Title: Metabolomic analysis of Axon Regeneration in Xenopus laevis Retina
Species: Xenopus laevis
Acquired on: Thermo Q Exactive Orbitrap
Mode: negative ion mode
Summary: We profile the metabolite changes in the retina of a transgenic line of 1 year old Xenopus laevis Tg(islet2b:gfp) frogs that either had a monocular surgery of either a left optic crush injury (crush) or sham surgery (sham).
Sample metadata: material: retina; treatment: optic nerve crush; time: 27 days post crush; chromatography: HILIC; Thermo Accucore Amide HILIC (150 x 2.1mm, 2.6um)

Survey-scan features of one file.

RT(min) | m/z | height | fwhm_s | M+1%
10.58 | 119.034 | 1.7e4 | 6 | -
10.58 | 127.000 | 1.6e4 | 5 | -
10.58 | 134.865 | 1.2e4 | 4 | -
10.74 | 112.984 | 9.7e4 | 4 | -
10.74 | 80.974 | 5.4e4 | 6 | -
10.74 | 174.955 | 2.7e4 | 4 | -
10.74 | 172.087 | 2.6e4 | 4 | -
10.74 | 82.971 | 2.1e4 | 7 | -
10.74 | 188.971 | 1.5e4 | 7 | -
10.74 | 208.064 | 1.4e4 | 4 | -
10.90 | 105.018 | 1.6e5 | 5 | -
10.90 | 112.984 | 1.4e5 | 4 | -
10.90 | 160.841 | 1.1e5 | 7 | -
10.90 | 80.974 | 9.0e4 | 4 | -
10.90 | 174.955 | 3.6e4 | 5 | -
10.90 | 82.971 | 3.5e4 | 6 | -
10.90 | 172.087 | 3.2e4 | 4 | -
10.90 | 132.867 | 2.9e4 | 4 | -
10.90 | 208.064 | 2.3e4 | 4 | -
10.90 | 119.034 | 1.8e4 | 7 | -
10.90 | 180.972 | 1.6e4 | 5 | -
10.90 | 127.000 | 1.1e4 | 7 | -
10.90 | 134.865 | 1.1e4 | 3 | -
10.97 | 91.002 | 6.8e4 | 4 | -
11.02 | 105.018 | 1.9e4 | 5 | -
11.02 | 162.838 | 1.2e4 | 5 | -
11.13 | 91.002 | 6.1e4 | 5 | -
11.21 | 112.984 | 1.5e5 | 4 | 2
11.21 | 160.841 | 1.3e5 | 4 | -
11.21 | 105.018 | 1.2e5 | 4 | -
11.21 | 132.867 | 4.5e4 | 9 | -
11.21 | 172.087 | 4.3e4 | 4 | 15
11.21 | 164.835 | 3.7e4 | 4 | -
11.21 | 174.955 | 3.5e4 | 5 | -
11.21 | 82.971 | 3.4e4 | 4 | -
11.21 | 180.972 | 2.1e4 | 4 | -
11.21 | 188.971 | 2.1e4 | 4 | -
11.21 | 119.034 | 2.0e4 | 7 | -
11.21 | 127.000 | 1.6e4 | 4 | -
11.21 | 105.959 | 1.4e4 | 9 | -
11.21 | 82.953 | 1.1e4 | 4 | -
11.21 | 421.227 | 9.5e3 | 5 | -
11.21 | 242.943 | 8.7e3 | 9 | -
11.28 | 134.864 | 1.4e4 | 15 | -
11.35 | 162.838 | 3.5e4 | 9 | -
11.37 | 112.984 | 5.3e4 | 4 | -
11.37 | 132.867 | 5.0e4 | 10 | -
11.37 | 172.087 | 2.6e4 | 4 | -
11.37 | 105.959 | 1.6e4 | 8 | -
11.37 | 208.934 | 1.1e4 | 4 | -
11.37 | 174.955 | 8.8e3 | 4 | -
11.39 | 164.835 | 1.1e4 | 9 | -
11.42 | 91.002 | 8.0e4 | 4 | -
11.49 | 160.841 | 1.2e5 | 4 | -
11.49 | 132.867 | 1.1e5 | 8 | -
11.49 | 162.838 | 1.1e5 | 4 | 4
11.49 | 112.984 | 9.6e4 | 4 | -
11.49 | 134.864 | 6.7e4 | 9 | -
11.49 | 172.087 | 5.9e4 | 13 | -
11.49 | 105.959 | 2.6e4 | 3 | -
11.49 | 174.955 | 1.7e4 | 5 | -
11.49 | 180.972 | 1.2e4 | 4 | -
11.60 | 91.002 | 6.5e4 | 6 | -
11.60 | 80.974 | 9.6e3 | 6 | -
11.65 | 112.984 | 7.1e4 | 10 | -
11.65 | 164.835 | 3.6e4 | 5 | -
11.65 | 105.018 | 3.3e4 | 4 | -
11.65 | 82.953 | 3.1e4 | 8 | -
11.65 | 82.971 | 1.3e4 | 4 | -
11.65 | 92.006 | 9.7e3 | 4 | -
11.65 | 84.950 | 9.2e3 | 7 | -
11.72 | 162.838 | 1.2e5 | 5 | -
11.74 | 91.002 | 2.2e5 | 4 | -
11.74 | 134.864 | 5.7e4 | 7 | -
11.74 | 134.865 | 3.3e4 | 7 | -
11.74 | 158.846 | 2.8e4 | 4 | -
11.74 | 174.955 | 1.5e4 | 6 | -
11.74 | 127.000 | 1.2e4 | 4 | -
11.74 | 189.857 | 1.1e4 | 4 | -
11.75 | 105.959 | 2.7e4 | 4 | -
11.75 | 159.844 | 8.7e3 | 7 | -
11.77 | 82.953 | 2.0e5 | 4 | -
11.77 | 138.859 | 3.1e4 | 3 | -
11.77 | 102.956 | 1.1e4 | 6 | -
11.79 | 84.950 | 6.5e4 | 5 | -
11.79 | 128.959 | 9.9e3 | 9 | -
11.81 | 159.869 | 2.6e4 | 5 | -
11.81 | 259.816 | 2.5e4 | 6 | -
11.81 | 135.970 | 1.7e4 | 4 | -
11.82 | 178.880 | 4.0e4 | 6 | -
11.84 | 223.798 | 1.4e4 | 22 | -
11.84 | 142.896 | 1.1e4 | 7 | -
11.86 | 138.859 | 5.5e4 | 6 | -
11.88 | 257.819 | 1.8e5 | 4 | -
11.88 | 255.822 | 1.7e5 | 4 | -
11.88 | 193.815 | 1.6e5 | 8 | -
11.88 | 136.861 | 1.1e5 | 7 | -
11.88 | 80.974 | 1.0e5 | 19 | -
11.88 | 381.160 | 9.8e4 | 21 | 18
11.88 | 178.880 | 7.4e4 | 8 | -
11.88 | 259.816 | 6.3e4 | 4 | -
11.88 | 196.811 | 6.0e4 | 6 | 25
11.88 | 187.860 | 5.1e4 | 10 | -
11.88 | 159.869 | 5.0e4 | 6 | -
11.88 | 161.842 | 4.6e4 | 4 | -
11.88 | 135.970 | 3.7e4 | 17 | -
11.88 | 189.858 | 3.6e4 | 5 | -
11.88 | 180.878 | 3.5e4 | 10 | -
11.88 | 82.971 | 3.4e4 | 12 | -
11.88 | 148.007 | 3.3e4 | 4 | -
11.88 | 188.897 | 3.3e4 | 6 | -
11.88 | 208.934 | 3.0e4 | 4 | -
11.88 | 305.963 | 2.9e4 | 15 | 11
11.88 | 162.902 | 2.9e4 | 18 | 20
11.88 | 250.112 | 2.7e4 | 18 | -
11.88 | 163.839 | 2.7e4 | 12 | -
11.88 | 206.012 | 2.7e4 | 21 | -
11.88 | 298.097 | 2.5e4 | 22 | -
11.88 | 197.802 | 2.4e4 | 5 | -
11.88 | 224.803 | 2.3e4 | 15 | -
11.88 | 159.844 | 2.2e4 | 4 | 10
11.88 | 270.065 | 2.2e4 | 18 | -
11.88 | 236.096 | 2.1e4 | 18 | 16
11.88 | 222.080 | 2.1e4 | 19 | 9
11.88 | 102.956 | 2.1e4 | 4 | -
11.88 | 190.894 | 2.0e4 | 18 | -
11.88 | 197.813 | 2.0e4 | 5 | -
11.88 | 284.081 | 2.0e4 | 17 | 11
11.88 | 125.899 | 2.0e4 | 4 | -
11.88 | 221.800 | 1.8e4 | 22 | -
11.88 | 256.920 | 1.7e4 | 6 | -
11.88 | 195.805 | 1.4e4 | 7 | -
11.88 | 258.819 | 1.3e4 | 7 | -
11.88 | 240.005 | 1.3e4 | 7 | -
11.88 | 210.931 | 1.3e4 | 5 | -
11.88 | 177.865 | 1.3e4 | 20 | -
11.88 | 125.898 | 1.2e4 | 17 | -
11.88 | 438.244 | 1.2e4 | 18 | 24
11.88 | 187.107 | 1.2e4 | 17 | -
11.88 | 142.909 | 1.1e4 | 9 | -
11.88 | 253.827 | 1.1e4 | 7 | -
11.88 | 277.131 | 1.1e4 | 18 | -
11.88 | 127.000 | 1.1e4 | 5 | -
11.88 | 144.976 | 1.1e4 | 4 | -
11.88 | 94.924 | 1.0e4 | 5 | -
11.88 | 257.047 | 9.8e3 | 18 | -
11.88 | 209.061 | 9.2e3 | 18 | -
11.88 | 170.833 | 9.0e3 | 4 | -
11.88 | 249.099 | 9.0e3 | 19 | -
11.88 | 252.109 | 8.9e3 | 21 | -
11.89 | 105.959 | 1.4e5 | 12 | 2
11.89 | 118.004 | 2.2e4 | 19 | -
11.89 | 194.988 | 1.7e4 | 12 | -
11.89 | 279.056 | 1.7e4 | 12 | -
11.89 | 518.075 | 1.2e4 | 8 | 16
11.89 | 309.959 | 9.8e3 | 12 | -
11.91 | 386.075 | 3.8e4 | 9 | 18
11.91 | 138.859 | 3.6e4 | 14 | -
11.91 | 110.999 | 2.0e4 | 15 | -
11.91 | 418.081 | 2.0e4 | 10 | 18
11.91 | 336.078 | 1.5e4 | 10 | 12
11.91 | 121.003 | 1.2e4 | 18 | -
11.91 | 486.069 | 1.1e4 | 8 | -
11.98 | 257.819 | 2.1e5 | 4 | -
11.98 | 255.822 | 2.0e5 | 4 | -
11.98 | 219.855 | 8.4e4 | 10 | -
11.98 | 221.852 | 8.3e4 | 10 | -
11.98 | 259.817 | 6.4e4 | 4 | -
11.98 | 207.836 | 5.4e4 | 18 | -
11.98 | 205.839 | 5.1e4 | 18 | -
11.98 | 187.861 | 4.6e4 | 10 | -
11.98 | 189.858 | 2.8e4 | 10 | -
11.98 | 180.972 | 2.5e4 | 4 | -
11.98 | 223.849 | 2.4e4 | 5 | -
11.98 | 167.931 | 2.1e4 | 4 | -
11.98 | 177.844 | 2.1e4 | 17 | -
11.98 | 179.841 | 2.0e4 | 5 | -
11.98 | 140.912 | 2.0e4 | 4 | -
11.98 | 209.833 | 1.9e4 | 12 | -
11.98 | 441.682 | 1.8e4 | 5 | -
11.98 | 119.946 | 1.7e4 | 4 | -
11.98 | 439.685 | 1.5e4 | 6 | -
11.98 | 195.806 | 1.5e4 | 6 | -
11.98 | 253.827 | 1.3e4 | 5 | -
11.98 | 169.833 | 1.3e4 | 6 | -
11.98 | 119.034 | 1.2e4 | 6 | -
11.98 | 256.822 | 1.2e4 | 7 | -
11.98 | 258.819 | 9.6e3 | 10 | -
12.02 | 92.006 | 3.2e4 | 10 | -
12.02 | 197.812 | 1.7e4 | 10 | -
12.02 | 94.924 | 9.5e3 | 7 | -
12.03 | 158.990 | 2.9e4 | 22 | -
12.03 | 312.973 | 9.3e3 | 19 | -
12.05 | 105.959 | 6.4e4 | 4 | -
12.05 | 212.979 | 5.9e4 | 21 | -
12.05 | 244.985 | 5.0e4 | 21 | -
12.05 | 162.982 | 2.4e4 | 19 | -
12.05 | 344.979 | 2.2e4 | 21 | 12
12.05 | 421.227 | 1.8e4 | 22 | -
12.05 | 172.091 | 1.7e4 | 9 | -
